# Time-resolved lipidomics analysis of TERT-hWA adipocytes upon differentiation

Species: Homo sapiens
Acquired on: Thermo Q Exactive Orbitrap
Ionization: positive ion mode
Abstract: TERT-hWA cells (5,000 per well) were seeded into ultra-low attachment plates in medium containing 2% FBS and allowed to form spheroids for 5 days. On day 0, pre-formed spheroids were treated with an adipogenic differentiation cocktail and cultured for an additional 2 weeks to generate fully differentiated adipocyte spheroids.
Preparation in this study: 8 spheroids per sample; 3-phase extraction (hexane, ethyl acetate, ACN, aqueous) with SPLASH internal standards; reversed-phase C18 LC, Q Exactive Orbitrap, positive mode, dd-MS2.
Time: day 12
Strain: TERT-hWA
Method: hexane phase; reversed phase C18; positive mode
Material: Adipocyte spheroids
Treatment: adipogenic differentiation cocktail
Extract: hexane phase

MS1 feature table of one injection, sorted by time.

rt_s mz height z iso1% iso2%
1069 757.6328 6.8e5 1 52 13
1069 352.8978 5.6e5 - - -
1072 420.8854 5.7e5 - - -
1074 894.7548 4.2e6 1 62 -
1074 873.6948 3.8e6 1 59 21
1074 899.7106 2.2e6 1 63 25
1074 889.6693 1.2e6 1 65 -
1074 915.6851 7.9e5 1 60 31
1074 498.9019 5.9e5 - - -
1074 922.7839 4.6e5 1 54 28
1077 863.6540 5.6e5 1 57 -
1083 866.7780 7.2e5 1 44 -
1085 823.6774 3.2e7 1 56 16
1085 846.7518 1.7e7 1 56 19
1085 842.7222 6.8e6 1 61 -
1085 839.6509 5.5e6 1 56 22
1085 902.8156 3.0e6 1 64 23
1085 891.6661 1.8e6 1 59 19
1085 888.8003 1.8e6 1 59 -
1085 832.7384 1.6e6 - - -
1085 874.7862 1.2e6 1 65 -
1085 818.6202 9.0e5 1 58 -
1085 860.7717 7.4e5 1 56 -
1085 881.6330 6.0e5 1 63 51
1085 818.8495 4.7e5 - - -
1085 1027.6430 4.7e5 1 46 -
1085 959.6486 4.5e5 1 82 -
1088 818.7234 4.2e8 1 56 18
1088 547.4720 3.0e6 1 36 -
1093 982.7258 5.5e5 1 75 -
1096 792.7081 4.0e8 1 55 16
1096 521.4567 1.7e6 1 36 -
1096 865.6485 1.7e6 1 50 14
1099 797.6625 2.6e7 1 54 15
1099 813.6365 4.0e6 1 57 19
1099 792.6315 2.7e6 1 47 13
1099 792.7846 2.4e6 1 56 17
1099 876.8008 2.4e6 1 66 25
1099 862.7849 1.4e6 1 62 13
1099 519.4409 1.3e6 1 29 -
1099 549.4874 1.0e6 1 37 -
1099 792.6099 9.6e5 1 58 -
1099 855.6207 6.0e5 1 51 -
1099 823.7455 5.5e5 - - -
1099 933.6364 4.6e5 1 51 -
1101 766.6927 7.0e7 1 52 14
1101 844.7382 3.6e7 1 59 -
1101 868.7383 1.4e7 1 60 -
1104 771.6478 6.2e6 1 53 14
1104 873.6942 1.3e6 1 60 -
1104 850.7832 6.6e5 1 53 -
1107 740.6767 4.4e6 1 51 12
1107 787.6221 9.6e5 1 55 19
1107 354.2851 5.9e5 1 13 -
1110 745.6321 6.1e5 1 53 -
1112 920.7698 3.2e6 1 65 -
1112 925.7249 6.8e5 1 60 -
1118 832.7386 9.2e6 1 59 20
1118 849.6938 4.7e6 1 56 -
1118 837.6939 2.0e6 1 58 15
1118 865.6684 1.1e6 1 62 -
1120 894.7541 2.1e7 1 64 -
1120 853.6677 4.7e5 1 59 26
1123 899.7092 5.6e6 1 63 -
1123 915.6830 1.8e6 1 64 -
1126 806.7236 1.2e7 1 55 17
1128 811.6788 3.7e6 1 53 15
1128 875.7093 2.7e6 - - -
1128 362.9261 1.1e6 - - -
1128 827.6530 7.8e5 1 56 22
1128 891.6834 7.3e5 1 56 -
1128 498.9014 6.2e5 - - -
1128 352.8974 5.8e5 - - -
1131 430.9138 9.5e5 1 8 -
1131 280.1626 6.5e5 - - -
1131 436.3421 6.0e5 1 29 -
1131 304.2484 4.6e5 - - -
1134 922.7854 3.9e6 1 64 -
1134 780.7082 2.3e6 1 52 14
1134 1072.7392 1.6e6 1 81 34
1134 927.7406 1.3e6 1 64 24
1134 413.2662 1.0e6 1 30 -
1134 301.1409 7.6e5 1 16 -
1134 785.6632 7.5e5 1 54 14
1134 294.9389 6.7e5 - - -
1134 420.8849 5.4e5 - - -
1136 858.7538 1.3e6 1 59 -
1139 901.7249 3.7e6 1 63 21
1139 917.6999 1.0e6 1 65 -
1142 925.8022 7.9e5 1 35 -
1142 884.7703 6.6e5 1 62 29
1144 896.7692 3.1e7 1 64 24
1144 867.6824 4.2e6 1 57 24
1144 860.7674 1.7e6 1 55 -
1144 876.7127 1.6e6 - - -
1147 870.7534 3.2e7 1 61 -
1147 851.7087 2.7e7 1 57 18
1147 875.7875 7.3e6 1 33 -
1147 846.8394 2.8e6 - - -
1147 930.8476 2.8e6 1 62 21
1147 846.8226 2.0e6 - - -
1147 916.8327 1.7e6 1 58 18
1147 919.6962 1.7e6 1 62 19
1147 902.8156 1.3e6 1 53 -
1147 846.8634 9.3e5 - - -
1147 888.8020 7.6e5 1 63 -
1147 829.7263 6.5e5 1 49 -
1147 1130.8182 6.1e5 1 96 -
1147 909.6679 5.5e5 - - -
1147 846.6224 5.2e5 - - -
1150 846.7546 4.2e8 1 59 19
1150 575.5033 1.8e6 1 44 -
1150 848.8455 4.5e5 - - -
1158 825.6931 3.4e7 1 56 18
1158 820.6774 7.1e6 1 65 18
1158 820.8214 6.3e6 1 59 -
1158 547.4724 4.2e6 1 32 -
1158 841.6673 4.1e6 1 62 23
1158 850.7714 3.2e6 - - -
1158 820.8046 3.1e6 1 51 -
1158 890.8187 2.4e6 1 58 21
1158 820.6134 1.2e6 1 67 -
1158 961.6633 5.0e5 1 84 -
1160 820.7396 1.1e9 1 56 17
1160 549.4882 6.4e6 1 39 6
1160 904.8314 4.1e6 1 68 23
1160 893.6803 3.2e6 1 52 18
1160 877.8034 1.2e6 - - -
1160 821.8463 1.2e6 - - -
1160 804.7193 9.9e5 1 56 -
1160 883.6551 5.5e5 1 87 64
1163 872.7690 2.6e7 1 59 -
1163 803.7137 1.1e6 - - -
1163 820.9834 6.4e5 - - -
1166 795.8052 8.7e5 - - -
1166 851.7811 7.2e5 - - -
1168 794.7242 2.8e8 1 55 16
1168 521.4567 1.9e6 1 42 -
1168 523.4728 1.2e6 1 37 -
1171 799.6790 1.2e7 1 55 15
1171 815.6536 1.7e6 1 53 19
1171 878.8167 1.6e6 1 58 25
1171 864.8033 8.1e5 1 59 -
1171 582.5106 5.0e5 1 36 -
1174 948.8032 7.9e5 1 67 -
1174 846.8385 6.2e5 - - -
1176 768.7084 2.2e7 1 53 14
1176 773.6643 1.6e6 1 52 17
1179 860.7694 9.5e6 1 60 -
1182 867.6825 1.5e6 - - -
1182 865.7247 9.5e5 1 61 23
1184 922.7855 6.2e6 1 65 -
1184 927.7405 8.1e5 1 66 -
1187 862.7809 2.3e6 1 48 -
1190 834.7543 3.1e7 1 58 18
1190 898.7849 1.8e7 1 63 -
1190 839.7093 4.7e6 1 61 18
1192 903.7404 3.0e6 1 62 -
1192 855.6834 9.4e5 1 54 23
1192 919.7152 6.7e5 1 72 -
1195 950.8156 1.4e6 1 60 -
1195 413.2661 6.5e5 1 27 -
1195 294.9388 6.3e5 - - -
1195 901.7263 5.8e5 1 63 -
1195 301.1409 5.7e5 1 18 -
1195 797.6644 4.6e5 1 52 -
1198 877.7254 3.1e6 1 61 -
1198 813.6944 2.0e6 1 53 17
1198 362.9261 1.1e6 - - -
1198 430.9138 8.6e5 - - -
1198 893.6977 7.3e5 - - -
1198 498.9013 5.7e5 - - -
1198 352.8973 4.8e5 - - -
1198 420.8849 4.5e5 - - -
1200 808.7392 9.9e6 1 56 17
1203 929.7556 1.5e6 1 70 23
1206 879.7397 2.0e7 1 62 20
1206 924.8004 1.2e7 1 66 27
1206 895.7137 3.5e6 1 61 26
1206 874.8555 8.1e5 1 74 -
1208 874.7854 2.2e8 1 60 20
1208 902.8145 7.7e6 1 61 -
1208 958.8784 1.7e6 1 74 23
1208 888.7990 1.4e6 - - -
1208 947.7276 1.1e6 1 64 -
1208 944.8629 1.0e6 1 62 21
1208 930.8478 8.2e5 1 64 -
1208 782.7235 8.2e5 1 54 18
1208 916.8310 5.7e5 1 64 -
1211 886.7843 1.4e6 1 62 -
1216 900.7996 1.1e7 1 57 -
1216 904.8277 1.8e6 1 62 -
1219 848.7708 9.3e8 1 58 18
1219 853.7241 3.2e7 1 57 17
1219 932.8633 3.9e6 1 64 23
1219 869.6978 3.6e6 1 54 24
1219 575.5034 3.4e6 1 40 -
1219 921.7113 3.0e6 1 65 21
1219 849.0475 1.0e6 - - -
1219 911.6811 6.1e5 1 59 49
1221 848.8802 2.2e6 1 48 19
1221 918.8476 2.2e6 1 73 21
1221 577.5193 2.1e6 1 46 9
1221 848.6378 1.0e6 1 70 -
1221 831.7463 9.7e5 1 68 51
1221 848.6137 8.2e5 1 69 -
1221 989.7005 5.9e5 1 56 -
1224 848.4719 5.3e5 - - -
1227 829.7987 4.3e7 1 56 16
1227 828.7922 2.9e6 - - -
1227 857.8283 5.0e5 1 73 -
1232 822.7553 5.9e8 1 57 17
1232 549.4879 6.4e6 1 37 -
1232 906.8479 2.9e6 1 57 19
1232 805.7281 8.7e5 1 61 29
1232 879.8153 7.4e5 - - -
1232 963.6819 5.5e5 1 40 -
1232 885.6645 4.6e5 1 58 33
1235 827.7096 2.3e7 1 56 17
1235 822.6745 3.8e6 1 58 18
1235 843.6836 2.5e6 1 51 23
1235 822.8200 2.2e6 1 54 14
1235 895.6953 2.1e6 1 59 23
1235 892.8317 1.7e6 1 57 21
1235 551.5043 1.6e6 1 42 -
1235 822.8599 1.4e6 - - -
1235 822.6285 7.7e5 - - -
1235 584.5250 4.8e5 1 50 -
1240 888.8006 4.0e6 1 62 -
1243 796.7398 6.8e7 1 55 15
1243 523.4725 9.9e5 1 37 -
1243 952.8320 7.9e5 1 57 -
1245 801.6950 5.5e6 1 51 15
1245 880.8302 5.6e5 1 58 17
1248 817.6695 6.8e5 1 57 20
1248 806.7612 6.6e5 1 56 -
1251 862.7854 1.5e7 1 61 21
1251 926.8167 5.4e6 1 64 -
1253 867.7407 2.1e6 1 63 22
1253 931.7725 7.8e5 1 67 -
1256 810.7550 1.6e6 1 52 15
1261 825.6952 1.6e6 1 56 -
1261 905.7567 1.1e6 1 60 -
1261 851.7114 5.5e5 1 60 -
1261 799.6790 4.9e5 1 55 -
1264 836.7699 8.6e6 1 60 19
1264 841.7253 1.7e6 1 55 17
1264 413.2661 8.1e5 - - -
1267 907.7711 1.0e7 1 63 21
1267 930.8461 2.5e6 1 59 -
1267 923.7454 2.1e6 1 56 25
1267 986.9105 4.8e5 1 71 25
1269 902.8161 5.5e7 1 63 23
1272 928.8312 2.3e6 1 64 -
1272 914.8162 5.5e5 1 66 -
1277 876.8728 9.8e5 1 72 19
1280 876.8020 3.0e8 1 60 20
1280 881.7555 2.5e7 1 63 19
1280 905.8317 5.2e6 1 33 -
1280 897.7295 3.4e6 1 64 24
1280 960.8945 2.1e6 1 69 24
1280 949.7433 1.4e6 1 63 18
1280 946.8792 1.0e6 1 94 26
1280 603.5348 8.1e5 1 48 12
1280 919.8517 5.0e5 - - -
1288 251.1855 8.2e5 - - -
1291 954.8471 6.2e5 1 66 -
1293 850.7863 2.6e8 1 58 18
1293 577.5190 2.2e6 1 40 9
1293 934.8783 2.0e6 1 66 19
1293 923.7269 1.3e6 1 60 22
1293 920.8634 1.0e6 1 71 22
1293 892.8279 8.9e5 1 56 -
1293 907.8448 6.3e5 - - -
1296 855.7402 2.1e7 1 58 18
1296 916.8316 9.6e5 1 65 -
1299 871.7140 2.8e6 1 62 24
1304 864.8000 3.6e6 1 57 22
1307 834.7912 6.6e5 1 50 -
1309 824.7705 8.0e7 1 56 17
1309 829.7251 1.2e7 1 57 17
1309 890.8157 2.4e6 1 68 -
1309 551.5032 1.4e6 1 39 7
1309 908.8627 8.0e5 1 65 21
1312 845.6991 2.0e6 1 54 21
1317 838.7855 1.3e6 1 56 18
1323 930.8483 5.5e6 1 65 24
1323 935.8038 1.5e6 1 64 23
1323 436.3427 4.6e5 - - -
1325 956.8642 7.8e5 1 64 -
1325 869.7562 5.2e5 1 62 20
1325 869.6992 4.9e5 1 61 -
1333 909.7884 3.9e6 1 63 23
1333 925.7627 5.4e5 1 64 30
1336 362.9265 1.2e6 - - -
1339 904.8332 1.7e7 1 63 23
1339 312.3626 6.7e5 - - -
1339 394.3531 5.2e5 - - -
1341 369.3519 5.7e7 1 30 4
1341 675.6785 1.1e7 1 48 12
1341 391.2847 7.4e6 1 26 3
1341 680.6338 1.6e6 1 49 12
1341 1026.9964 1.2e6 1 76 29
1341 674.6724 7.0e5 - - -
1341 419.3161 7.0e5 1 32 -
1341 498.9019 6.6e5 1 11 -
1341 488.8732 4.9e5 - - -
1347 430.9143 1.1e6 - - -
1347 420.8855 6.8e5 - - -
1354 878.8176 2.0e7 1 60 20
1354 883.7726 5.1e6 1 60 20
1357 899.7470 7.8e5 1 59 23
1371 852.8021 7.2e6 1 57 17
1371 857.7575 2.2e6 1 56 17
1371 873.7322 4.6e5 1 58 22
1376 958.8811 2.4e6 1 67 23
1376 963.8365 7.1e5 1 75 27
1387 932.8655 3.5e6 1 68 25
1387 937.8210 1.2e6 1 64 23
1412 906.8501 1.6e6 1 61 23
1414 911.8054 5.8e5 1 56 20
1428 986.9127 1.1e6 1 70 26
1431 880.8337 5.7e5 1 63 21
1439 960.8968 2.3e6 1 67 24
1439 965.8522 7.6e5 1 70 22
1464 934.8810 1.1e6 1 64 22
1515 962.9121 6.1e5 1 73 26
1624 351.2436 7.7e5 - - -
1624 371.3160 6.8e5 - - -
1626 329.0053 2.0e6 - - -
1626 384.7725 5.3e5 2 51 -
1629 548.5047 5.0e6 1 39 9
1629 259.1907 5.3e5 - - -
1632 526.3623 7.8e5 2 57 -
1632 369.1254 5.1e5 - - -
1634 327.0783 9.2e5 - - -
1637 351.5781 5.3e5 - - -
1637 271.1460 4.8e5 - - -
1639 313.1929 5.9e5 1 25 -
1645 279.1594 6.3e6 - - -
1645 327.0083 2.0e6 - - -
1645 331.0024 6.6e5 - - -
1647 313.1437 2.4e6 - - -
1650 492.4056 4.7e5 1 36 -
1671 314.1470 5.1e5 - - -
1674 286.9585 1.1e6 - - -
1682 284.9615 1.1e6 - - -
1684 280.1627 1.1e6 - - -
1716 287.2220 4.9e5 - - -
1806 482.4058 4.5e5 - - -
1809 438.3795 5.3e5 - - -
1814 304.2486 8.3e5 - - -
1896 553.4600 7.2e5 - - -
1920 383.2045 4.8e5 - - -
1944 413.2667 2.9e6 1 26 -
1952 301.1413 2.0e6 - - -
1952 335.1256 8.8e5 1 21 -
1952 569.4339 4.8e5 1 45 10
1955 420.8855 1.1e6 - - -
1955 352.8978 9.2e5 - - -
1955 488.8731 8.5e5 - - -
1955 556.8607 6.6e5 - - -
1955 340.9291 5.5e5 1 14 -
1955 326.3783 5.1e5 1 22 -
1957 362.9266 1.6e7 1 5 2
1957 430.9143 1.6e7 1 7 3
1957 498.9018 1.2e7 1 8 3
1957 566.8894 8.3e6 1 8 3
1957 294.9392 7.6e6 1 5 -
1957 634.8767 6.9e6 1 10 3
1957 702.8642 5.8e6 1 12 4
1957 770.8516 4.6e6 1 12 3
1957 838.8390 3.5e6 1 12 -
1957 906.8266 2.7e6 1 14 -
1957 974.8140 1.9e6 1 18 -
1957 736.8579 1.5e6 - - -
1957 668.8705 1.3e6 - - -
1957 804.8452 1.3e6 - - -
1957 872.8328 1.0e6 - - -
1957 1110.7894 8.9e5 - - -
1957 273.1676 8.9e5 1 12 -
1957 624.8481 5.3e5 - - -
1957 1008.8080 5.1e5 - - -
1957 255.0590 5.0e5 - - -
1957 692.8355 4.6e5 - - -
1960 1042.8018 1.3e6 - - -
1960 378.9007 8.7e5 - - -
1960 446.8883 7.3e5 - - -
1960 940.8203 6.8e5 - - -
1960 514.8760 6.4e5 - - -
1960 310.9131 6.2e5 - - -
1960 1178.7770 5.0e5 - - -
1960 582.8634 4.5e5 - - -
